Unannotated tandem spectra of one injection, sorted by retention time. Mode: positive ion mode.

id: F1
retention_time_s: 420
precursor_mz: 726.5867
msms:
  726.584: 100
  383.370: 93
  101.092: 50
  384.370: 33
  117.088: 27
  327.200: 26
  663.452: 24
  159.139: 22
  133.081: 21
  283.182: 21

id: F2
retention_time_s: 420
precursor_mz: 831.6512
msms:
  831.646: 100
  117.088: 9
  159.138: 9
  175.132: 7
  233.177: 5
  101.092: 4
  217.175: 4
  207.142: 4
  115.071: 3
  133.087: 3

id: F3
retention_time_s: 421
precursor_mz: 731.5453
msms:
  731.543: 100
  729.584: 14
  309.280: 3
  728.006: 3
  117.084: 2
  728.510: 2
  728.568: 2
  217.182: 2
  160.139: 2
  233.176: 2

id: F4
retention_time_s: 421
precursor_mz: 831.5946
msms:
  831.597: 100
  159.137: 7
  233.173: 5
  827.648: 4
  207.145: 4
  117.085: 4
  217.180: 4
  175.133: 3
  828.649: 2
  177.117: 2

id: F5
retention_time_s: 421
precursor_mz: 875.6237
msms:
  875.627: 100
  873.603: 42
  874.101: 27
  159.136: 19
  217.181: 18
  117.090: 16
  175.131: 12
  233.172: 11
  291.220: 10
  133.086: 10

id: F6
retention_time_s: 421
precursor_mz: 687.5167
msms:
  687.517: 100
  117.088: 6
  685.559: 6
  175.133: 5
  108.082: 4
  233.176: 4
  159.136: 3
  101.092: 2
  166.126: 2
  115.070: 2

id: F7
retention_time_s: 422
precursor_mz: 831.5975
msms:
  831.595: 100
  159.138: 6
  117.087: 5
  217.179: 3
  175.133: 3
  827.647: 3
  196.155: 2
  828.656: 2
  101.093: 2
  178.127: 2

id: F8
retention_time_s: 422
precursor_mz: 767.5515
msms:
  159.137: 100
  207.146: 81
  217.179: 52
  236.168: 44
  371.227: 40
  89.055: 32
  117.090: 30
  294.211: 28
  133.083: 28
  265.184: 26

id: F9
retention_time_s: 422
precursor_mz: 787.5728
msms:
  787.572: 100
  217.181: 6
  117.086: 5
  783.627: 4
  159.138: 4
  101.094: 3
  207.150: 3
  175.128: 2
  785.519: 2
  785.748: 2

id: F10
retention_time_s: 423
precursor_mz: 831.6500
msms:
  831.653: 100
  159.136: 10
  117.087: 8
  217.179: 7
  101.092: 5
  175.130: 5
  236.169: 4
  178.126: 3
  233.172: 3
  81.027: 2

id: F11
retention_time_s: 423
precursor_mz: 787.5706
msms:
  787.570: 100
  117.088: 8
  159.137: 6
  175.131: 5
  101.092: 4
  217.179: 4
  783.625: 3
  785.021: 2
  785.517: 2
  186.124: 1

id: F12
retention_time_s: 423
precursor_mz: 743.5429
msms:
  743.542: 100
  397.378: 1
  328.205: 1
  309.278: 1
  485.384: 1
  739.600: 1
  177.114: 1
  401.344: 1
  741.490: 1
  699.709: 1

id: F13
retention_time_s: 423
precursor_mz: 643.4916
msms:
  643.491: 100
  641.532: 11
  159.135: 4
  217.178: 4
  117.085: 3
  507.427: 3
  137.104: 2
  233.172: 2
  641.432: 2
  133.082: 2

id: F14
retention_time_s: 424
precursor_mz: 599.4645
msms:
  599.465: 100
  355.284: 15
  383.313: 8
  133.083: 7
  356.295: 6
  117.088: 5
  519.324: 3
  463.406: 3
  175.133: 2
  163.147: 2

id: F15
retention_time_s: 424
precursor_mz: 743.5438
msms:
  743.544: 100
  159.138: 3
  117.086: 2
  740.607: 2
  207.145: 1
  477.322: 1
  233.174: 1
  309.273: 1
  741.620: 1
  215.144: 1

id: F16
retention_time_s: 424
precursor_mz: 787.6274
msms:
  787.626: 100
  159.138: 13
  217.182: 10
  233.174: 8
  175.130: 8
  117.087: 7
  101.094: 7
  133.084: 4
  785.753: 3
  355.291: 2

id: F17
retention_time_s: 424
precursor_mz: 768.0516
msms:
  159.136: 100
  217.180: 65
  207.145: 45
  133.083: 43
  101.093: 39
  236.168: 33
  117.087: 31
  265.190: 25
  81.027: 24
  89.056: 24

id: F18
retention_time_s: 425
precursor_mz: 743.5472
msms:
  743.544: 100
  159.136: 5
  117.086: 5
  217.180: 4
  233.176: 3
  236.166: 3
  244.169: 2
  309.284: 2
  741.581: 2
  89.058: 2

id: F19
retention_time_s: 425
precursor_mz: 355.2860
msms:
  355.284: 100
  155.142: 31
  127.105: 12
  191.019: 11
  85.095: 10
  126.986: 10
  243.089: 10
  353.276: 8
  294.134: 7
  177.126: 7

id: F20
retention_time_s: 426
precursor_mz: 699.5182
msms:
  699.518: 100
  697.471: 4
  117.087: 4
  233.174: 3
  697.805: 2
  617.461: 2
  175.134: 2
  217.183: 2
  207.147: 1
  159.136: 1

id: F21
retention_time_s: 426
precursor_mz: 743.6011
msms:
  743.600: 100
  175.132: 3
  101.092: 3
  159.132: 2
  741.719: 2
  217.185: 2
  117.088: 1
  236.168: 1
  309.279: 1
  741.554: 1

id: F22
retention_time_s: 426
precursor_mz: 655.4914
msms:
  655.491: 100
  573.437: 13
  574.428: 3
  501.326: 2
  653.770: 2
  338.108: 2
  218.184: 2
  89.053: 1
  207.147: 1
  283.260: 1

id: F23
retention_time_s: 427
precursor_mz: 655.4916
msms:
  655.491: 100
  573.432: 11
  574.435: 5
  653.438: 3
  117.087: 2
  175.132: 2
  338.111: 2
  217.178: 2
  159.135: 1
  337.109: 1

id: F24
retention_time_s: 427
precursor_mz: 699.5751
msms:
  699.576: 100
  617.462: 6
  117.090: 5
  159.140: 4
  309.274: 4
  133.087: 3
  99.078: 3
  618.454: 2
  244.168: 2
  218.185: 2

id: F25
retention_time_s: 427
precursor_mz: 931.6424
msms:
  931.644: 100
  929.666: 11
  929.171: 10
  159.134: 7
  217.187: 6
  175.132: 6
  621.429: 6
  186.128: 4
  81.030: 4
  563.904: 4

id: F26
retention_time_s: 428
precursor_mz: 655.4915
msms:
  655.491: 100
  573.435: 21
  574.439: 7
  117.087: 5
  159.138: 4
  653.438: 4
  338.107: 4
  653.787: 3
  175.133: 3
  217.183: 2

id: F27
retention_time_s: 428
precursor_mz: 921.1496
msms:
  175.132: 100
  273.185: 68
  186.122: 57
  99.077: 45
  291.214: 44
  115.072: 42
  159.135: 39
  737.500: 39
  679.455: 37
  621.425: 35

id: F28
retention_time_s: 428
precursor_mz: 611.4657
msms:
  611.465: 100
  529.408: 30
  108.083: 7
  283.264: 6
  137.104: 5
  166.128: 5
  530.412: 4
  291.222: 4
  176.135: 4
  609.435: 3

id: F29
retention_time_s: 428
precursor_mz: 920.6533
msms:
  175.132: 100
  117.087: 91
  244.166: 90
  273.187: 76
  302.209: 71
  233.174: 68
  621.421: 66
  679.458: 63
  159.136: 56
  186.122: 55

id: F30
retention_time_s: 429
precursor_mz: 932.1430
msms:
  932.141: 100
  159.136: 18
  117.087: 10
  930.631: 8
  929.172: 7
  929.678: 7
  217.177: 6
  186.122: 6
  175.119: 5
  157.121: 4

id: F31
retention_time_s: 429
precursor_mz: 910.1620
msms:
  117.087: 100
  175.133: 70
  291.216: 68
  115.071: 54
  108.082: 45
  233.172: 43
  166.125: 35
  157.121: 33
  159.137: 33
  87.040: 31

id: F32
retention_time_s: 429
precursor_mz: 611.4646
msms:
  611.466: 100
  117.089: 14
  529.406: 9
  137.103: 9
  215.147: 8
  233.177: 7
  283.264: 6
  530.406: 6
  253.849: 5
  81.027: 4

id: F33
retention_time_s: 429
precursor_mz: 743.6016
msms:
  743.599: 100
  159.135: 12
  207.149: 9
  175.132: 7
  117.088: 6
  661.484: 6
  101.093: 5
  217.182: 4
  133.083: 4
  233.173: 4

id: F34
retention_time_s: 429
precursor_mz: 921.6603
msms:
  921.661: 100
  117.088: 28
  273.187: 21
  175.132: 19
  217.179: 18
  101.092: 13
  233.177: 13
  159.135: 13
  737.508: 11
  244.167: 10

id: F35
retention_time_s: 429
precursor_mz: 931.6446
msms:
  931.640: 100
  159.138: 13
  929.158: 10
  927.942: 10
  929.658: 9
  217.176: 5
  207.147: 5
  175.136: 5
  117.086: 5
  679.455: 4

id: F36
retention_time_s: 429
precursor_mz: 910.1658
msms:
  175.132: 100
  233.176: 98
  117.088: 83
  291.215: 68
  262.195: 67
  204.154: 66
  349.260: 37
  166.128: 32
  231.152: 32
  101.090: 31

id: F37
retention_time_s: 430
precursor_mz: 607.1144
msms:
  175.131: 100
  117.088: 82
  137.103: 52
  108.080: 52
  529.407: 40
  291.215: 25
  166.126: 25
  605.422: 20
  115.075: 18
  483.359: 17

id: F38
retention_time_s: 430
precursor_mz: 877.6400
msms:
  877.635: 100
  875.677: 11
  874.682: 5
  873.671: 5
  217.178: 5
  117.087: 4
  159.136: 3
  101.093: 2
  233.180: 2
  207.146: 2

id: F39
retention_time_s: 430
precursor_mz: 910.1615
msms:
  175.133: 100
  117.087: 79
  291.216: 75
  159.135: 73
  233.174: 64
  320.239: 49
  349.259: 43
  204.153: 40
  108.083: 37
  115.072: 34

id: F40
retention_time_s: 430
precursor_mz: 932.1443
msms:
  932.143: 100
  929.161: 13
  217.179: 10
  159.133: 9
  930.173: 8
  175.133: 8
  929.663: 7
  236.166: 6
  927.954: 4
  207.145: 4

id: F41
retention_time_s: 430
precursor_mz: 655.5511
msms:
  655.547: 100
  573.430: 14
  117.087: 8
  337.103: 8
  133.083: 7
  159.135: 6
  574.429: 4
  101.091: 4
  338.106: 4
  261.131: 4

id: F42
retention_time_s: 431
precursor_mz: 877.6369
msms:
  877.638: 100
  875.685: 13
  873.673: 6
  175.132: 6
  159.133: 6
  207.146: 5
  117.088: 4
  233.173: 4
  874.680: 4
  196.158: 3

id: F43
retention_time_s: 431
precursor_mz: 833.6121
msms:
  833.610: 100
  831.650: 18
  830.581: 14
  830.075: 14
  829.575: 13
  830.639: 7
  829.656: 6
  749.531: 3
  159.137: 3
  175.131: 2

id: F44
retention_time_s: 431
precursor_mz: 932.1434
msms:
  932.146: 100
  159.137: 11
  929.671: 11
  929.162: 10
  930.164: 6
  930.622: 4
  233.174: 4
  175.131: 4
  87.040: 4
  927.601: 4

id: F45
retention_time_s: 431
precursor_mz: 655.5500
msms:
  655.545: 100
  573.435: 19
  117.090: 17
  159.139: 13
  338.109: 9
  337.102: 9
  653.437: 8
  574.445: 6
  103.072: 6
  575.440: 5

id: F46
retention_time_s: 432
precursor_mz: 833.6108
msms:
  833.610: 100
  831.650: 10
  830.078: 7
  829.576: 6
  829.654: 5
  830.658: 4
  830.579: 3
  117.089: 3
  217.178: 2
  398.382: 2

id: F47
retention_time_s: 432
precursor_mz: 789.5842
msms:
  789.585: 100
  787.629: 32
  159.136: 8
  117.088: 7
  217.181: 6
  233.174: 4
  785.637: 4
  133.084: 3
  398.387: 3
  101.091: 3

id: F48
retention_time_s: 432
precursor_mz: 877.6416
msms:
  877.637: 100
  875.681: 24
  159.136: 23
  207.147: 19
  217.179: 14
  117.086: 13
  233.174: 6
  294.216: 6
  101.092: 5
  115.076: 4

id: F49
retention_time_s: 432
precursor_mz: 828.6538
msms:
  828.656: 100
  397.382: 66
  217.178: 38
  415.256: 31
  159.138: 29
  133.082: 25
  175.132: 22
  398.388: 19
  371.225: 19
  287.280: 15

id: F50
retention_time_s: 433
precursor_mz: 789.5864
msms:
  789.585: 100
  787.628: 12
  159.136: 5
  217.180: 4
  117.089: 4
  175.131: 3
  101.092: 2
  785.631: 2
  233.171: 2
  398.387: 2

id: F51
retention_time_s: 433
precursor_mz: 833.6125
msms:
  833.611: 100
  831.649: 12
  830.076: 8
  829.574: 7
  830.583: 5
  830.643: 3
  159.137: 3
  829.636: 2
  415.254: 2
  101.092: 2

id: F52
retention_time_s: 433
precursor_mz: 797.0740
msms:
  159.135: 100
  217.178: 85
  117.088: 75
  207.147: 63
  236.170: 44
  175.130: 35
  323.240: 22
  87.077: 21
  265.190: 21
  262.709: 20

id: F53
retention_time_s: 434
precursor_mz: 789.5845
msms:
  789.585: 100
  787.624: 7
  159.137: 6
  217.180: 5
  117.089: 4
  175.131: 4
  233.178: 3
  101.094: 2
  786.633: 2
  785.632: 2

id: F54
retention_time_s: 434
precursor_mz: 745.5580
msms:
  745.557: 100
  743.597: 21
  159.137: 4
  175.132: 3
  217.182: 2
  117.089: 2
  101.092: 2
  236.168: 2
  89.057: 1
  87.074: 1

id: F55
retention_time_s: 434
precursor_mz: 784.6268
msms:
  397.382: 100
  784.631: 76
  175.132: 58
  117.087: 44
  159.136: 37
  371.231: 33
  101.093: 25
  217.180: 24
  327.202: 16
  398.386: 15

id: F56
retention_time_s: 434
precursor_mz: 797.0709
msms:
  159.136: 100
  217.179: 82
  207.144: 56
  233.175: 30
  236.170: 30
  101.092: 26
  175.130: 22
  178.124: 22
  81.028: 20
  323.231: 19

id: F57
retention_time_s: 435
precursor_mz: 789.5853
msms:
  789.585: 100
  787.625: 10
  117.087: 10
  101.092: 7
  217.178: 7
  159.138: 4
  786.628: 4
  175.130: 4
  785.634: 3
  233.177: 2

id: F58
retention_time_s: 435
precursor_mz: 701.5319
msms:
  701.535: 100
  699.575: 25
  117.089: 12
  175.133: 10
  233.173: 7
  115.073: 4
  101.092: 4
  217.180: 3
  108.083: 3
  291.217: 3

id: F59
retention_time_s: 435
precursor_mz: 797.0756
msms:
  159.137: 100
  236.171: 77
  217.178: 73
  117.088: 68
  207.145: 46
  294.211: 39
  101.090: 35
  275.227: 35
  265.185: 34
  233.171: 30

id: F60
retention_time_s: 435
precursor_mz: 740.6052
msms:
  740.605: 100
  397.381: 98
  327.200: 56
  159.139: 32
  398.384: 32
  117.089: 19
  175.133: 19
  133.081: 17
  233.175: 17
  81.025: 13

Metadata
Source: Homo sapiens
Acquired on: maXis
This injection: clinical group: healthy; material: skin
Data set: DrugMetabolism
Keywords: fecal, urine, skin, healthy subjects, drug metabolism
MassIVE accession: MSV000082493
